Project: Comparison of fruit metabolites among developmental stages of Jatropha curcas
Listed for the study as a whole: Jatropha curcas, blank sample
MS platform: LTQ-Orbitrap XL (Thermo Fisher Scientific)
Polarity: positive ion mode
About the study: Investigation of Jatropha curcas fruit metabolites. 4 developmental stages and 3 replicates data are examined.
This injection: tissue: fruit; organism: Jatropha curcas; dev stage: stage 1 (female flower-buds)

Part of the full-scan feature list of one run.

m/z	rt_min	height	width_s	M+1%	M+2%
679.260	19.05	2.2e5	8	33	-
1457.181	19.05	9.8e4	9	68	30
423.180	19.08	3.1e5	8	21	-
139.039	19.08	2.9e5	11	-	-
1013.272	19.08	2.6e5	9	49	21
1401.191	19.08	2.1e5	8	72	28
361.050	19.08	1.9e5	11	20	-
123.044	19.08	1.5e5	8	-	-
139.038	19.08	1.3e5	11	-	-
651.129	19.08	1.3e5	8	27	-
407.055	19.08	1.0e5	11	-	-
941.089	19.10	5.8e5	11	50	12
1128.138	19.10	5.6e5	8	51	18
773.214	19.10	3.7e5	8	37	7
165.055	19.10	1.5e5	9	-	-
291.069	19.10	9.4e4	11	-	-
909.209	19.10	8.9e4	8	-	-
216.094	19.10	8.6e4	8	-	-
333.202	19.10	8.2e4	9	-	-
291.093	19.13	2.2e5	11	-	-
291.079	19.13	2.0e5	16	-	-
727.224	19.13	1.4e5	8	34	-
169.050	19.13	1.3e5	8	-	-
819.089	19.13	9.4e4	16	36	-
579.150	19.15	4.7e5	8	27	-
1443.341	19.15	1.5e5	8	87	41
369.118	19.18	7.4e5	12	25	-
507.108	19.18	3.2e5	14	23	-
177.055	19.18	2.6e5	10	-	-
1028.484	19.18	1.2e5	12	107	-
393.151	19.18	1.2e5	7	-	-
525.118	19.18	1.0e5	14	25	-
437.124	19.18	9.8e4	12	-	-
375.212	19.18	8.0e4	38	19	-
805.255	19.21	2.9e5	7	53	10
1326.446	19.21	2.4e5	9	61	28
315.086	19.21	1.1e5	9	-	-
1333.377	19.21	9.7e4	9	67	29
357.097	19.21	9.2e4	12	28	-
437.172	19.21	8.8e4	10	29	-
